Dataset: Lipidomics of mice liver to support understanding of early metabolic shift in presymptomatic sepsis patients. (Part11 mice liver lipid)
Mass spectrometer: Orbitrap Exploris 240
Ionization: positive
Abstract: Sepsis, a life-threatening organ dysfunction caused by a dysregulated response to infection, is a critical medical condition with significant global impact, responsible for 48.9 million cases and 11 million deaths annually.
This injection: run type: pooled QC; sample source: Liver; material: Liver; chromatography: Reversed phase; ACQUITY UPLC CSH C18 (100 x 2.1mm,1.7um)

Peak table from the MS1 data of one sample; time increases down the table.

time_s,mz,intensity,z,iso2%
811,482.405,3.7e5,-,-
811,862.287,5.2e6,-,-
811,863.288,4.8e6,1,36
811,998.290,3.8e6,1,93
811,1447.158,1.5e6,1,110
811,1446.159,9.9e5,-,-
811,824.652,9.5e5,-,-
811,834.221,9.4e5,1,-
811,1193.241,7.3e5,-,-
811,1201.174,5.6e5,1,-
811,1215.150,3.8e5,-,-
812,945.200,3.6e6,1,83
812,931.220,3.0e6,1,27
812,929.223,2.6e6,1,-
812,708.511,1.8e6,-,-
812,951.289,1.7e6,-,-
812,950.285,1.5e6,-,-
812,1223.250,1.4e6,-,-
812,1296.344,1.1e6,1,-
812,1236.263,8.9e5,-,-
812,1256.281,7.2e5,-,-
812,1402.298,4.6e5,-,-
813,1252.283,5.8e6,-,-
813,686.572,3.9e6,1,-
813,691.528,2.5e6,1,-
813,1386.194,2.0e6,1,-
813,1284.276,1.9e6,1,-
813,1341.335,1.1e6,1,63
813,707.500,9.3e5,-,-
813,681.484,8.9e5,-,-
813,908.280,4.2e6,1,78
813,1444.256,1.6e6,1,-
813,1443.254,9.5e5,-,-
813,1208.275,9.1e5,-,-
813,684.203,5.7e5,-,-
814,1058.255,4.9e6,1,95
814,967.447,4.5e6,-,-
814,968.186,4.1e6,-,-
814,1007.344,3.0e6,-,-
814,1017.262,2.3e6,-,-
814,241.583,1.2e6,-,-
814,1104.193,8.2e5,-,-
814,889.233,5.4e6,1,70
814,1140.254,2.6e6,-,-
814,664.458,1.4e6,-,-
815,308.026,2.1e6,-,-
816,1172.340,4.1e6,-,-
816,1371.364,3.9e6,1,79
816,429.089,3.0e6,-,-
816,1370.363,2.7e6,-,-
816,225.043,2.4e6,-,-
816,286.577,2.1e6,-,-
817,1148.109,5.8e6,-,-
817,1148.542,4.8e6,-,-
817,1131.305,3.4e6,-,-
817,287.086,2.8e6,-,-
817,286.837,2.8e6,-,-
817,227.451,2.4e6,-,-
817,287.076,2.4e6,-,-
817,287.336,2.4e6,-,-
817,286.587,2.3e6,-,-
817,286.827,2.3e6,-,-
817,371.101,2.3e6,-,-
817,287.327,2.0e6,-,-
817,287.585,1.8e6,-,-
817,1269.245,1.3e6,-,-
817,1187.353,4.4e6,-,-
817,1133.296,3.4e6,-,-
817,445.120,2.3e6,-,-
817,1160.341,2.2e6,1,86
817,1211.273,1.5e6,-,-
818,809.650,5.6e6,1,-
818,1254.282,2.9e6,-,-
818,929.271,2.0e6,-,-
819,1163.282,4.5e6,1,67
819,980.333,3.9e6,1,63
819,1298.342,3.4e6,1,57
819,1119.224,3.0e6,1,49
819,817.193,2.7e6,1,73
819,1296.343,2.3e6,1,-
819,607.470,2.3e6,-,-
819,586.541,2.1e6,1,-
819,551.503,1.9e6,1,-
819,1142.201,1.8e6,-,-
819,955.300,1.7e6,-,-
819,999.289,1.6e6,1,-
819,889.232,9.5e5,-,-
819,818.279,8.3e5,-,-
820,1139.258,5.2e6,-,-
820,816.648,3.4e6,1,-
820,1178.293,2.6e6,1,-
820,1155.185,1.6e6,1,-
820,998.287,1.5e6,-,-
820,1199.222,1.4e6,-,-
820,1024.367,7.6e5,-,-
820,1022.380,6.0e5,-,-
820,1160.267,5.6e5,-,-
820,1162.279,3.7e6,-,-
820,1158.181,1.0e6,1,-
820,1084.344,9.9e5,1,-
820,685.436,9.5e5,-,-
820,1117.351,8.8e5,-,-
820,1186.017,6.5e5,-,-
820,1238.268,5.8e5,-,-
821,1208.285,2.0e6,-,-
821,1346.238,1.1e6,-,-
821,1223.249,9.7e5,-,-
821,1344.240,9.2e5,-,-
821,1225.250,6.2e5,1,-
821,1201.171,6.0e5,-,-
821,1326.314,5.2e5,-,-
822,1442.256,5.6e6,1,-
822,708.512,2.2e6,1,16
822,1414.222,1.9e6,1,-
822,1268.253,1.3e6,-,-
822,1266.265,8.2e5,1,-
822,1324.316,5.6e5,-,-
822,1200.223,5.6e5,-,-
822,1264.346,4.6e5,1,-
822,570.458,4.0e5,-,-
822,843.666,3.7e5,-,-
822,1400.304,3.6e5,1,-
822,633.486,5.7e6,1,13
822,1212.034,2.6e6,1,37
822,680.480,2.1e6,-,-
822,654.603,1.4e6,1,-
822,1428.240,1.1e6,1,-
822,641.590,7.9e5,-,-
822,313.274,7.0e5,-,-
822,595.530,6.8e5,-,-
822,668.618,6.3e5,-,-
822,1409.121,4.8e5,-,-
822,371.241,3.6e5,-,-
823,690.602,1.9e6,1,-
823,704.619,1.3e6,1,-
823,577.518,1.2e6,1,-
823,1263.053,8.2e5,-,-
823,1043.224,6.4e5,-,-
824,683.501,3.9e6,1,27
824,950.325,2.9e6,1,-
824,1324.172,2.6e6,1,-
824,979.354,1.3e6,-,-
824,978.353,1.1e6,-,-
824,1318.073,8.6e5,1,72
824,924.413,4.8e5,-,-
824,1123.220,4.2e5,-,-
824,1338.188,1.9e6,1,-
824,664.457,1.6e6,-,-
824,964.338,1.3e6,1,-
824,1304.100,6.3e5,-,-
824,1161.269,4.6e5,-,-
824,892.679,3.8e5,-,-
824,304.300,3.5e5,-,-
825,909.279,2.5e6,1,55
825,339.289,1.0e6,-,-
825,693.567,9.3e5,-,-
825,866.663,6.2e5,-,-
825,750.557,5.6e5,-,-
825,1323.161,5.4e5,-,-
825,223.064,3.8e5,-,-
825,242.121,3.6e5,-,-
826,659.501,4.2e6,1,17
826,931.221,3.9e6,1,32
826,930.219,3.6e6,-,-
826,945.199,3.5e6,1,88
826,929.223,3.4e6,-,-
826,1446.159,3.2e6,1,-
826,908.278,2.6e6,-,-
826,1209.282,2.2e6,1,-
826,1206.294,1.5e6,1,-
826,680.619,1.1e6,1,-
826,603.535,1.0e6,-,-
826,1264.066,1.0e6,1,-
826,1042.227,6.8e5,-,-
826,1118.348,5.7e5,-,-
826,849.272,5.2e5,-,-
826,1100.219,3.8e5,-,-
826,889.233,5.1e6,1,70
826,1132.273,4.3e6,1,-
826,1243.177,2.5e6,1,-
826,1023.218,1.4e6,1,94
826,817.193,1.4e6,1,75
826,621.546,8.7e5,-,-
826,950.281,8.5e5,-,-
826,389.397,7.0e5,-,-
826,711.514,5.9e5,-,-
826,1475.189,5.3e5,1,89
826,1189.351,5.0e5,-,-
826,848.272,4.5e5,-,-
826,702.214,4.4e5,-,-
826,361.366,3.9e5,-,-
826,1002.286,3.7e5,-,-
826,1254.198,3.7e5,-,-
827,951.281,9.3e5,-,-
827,548.504,7.1e5,-,-
827,1462.210,6.4e5,1,74
827,667.606,4.9e5,-,-
827,1360.298,4.2e5,-,-
828,1224.324,1.3e6,1,50
828,1222.329,9.2e5,-,-
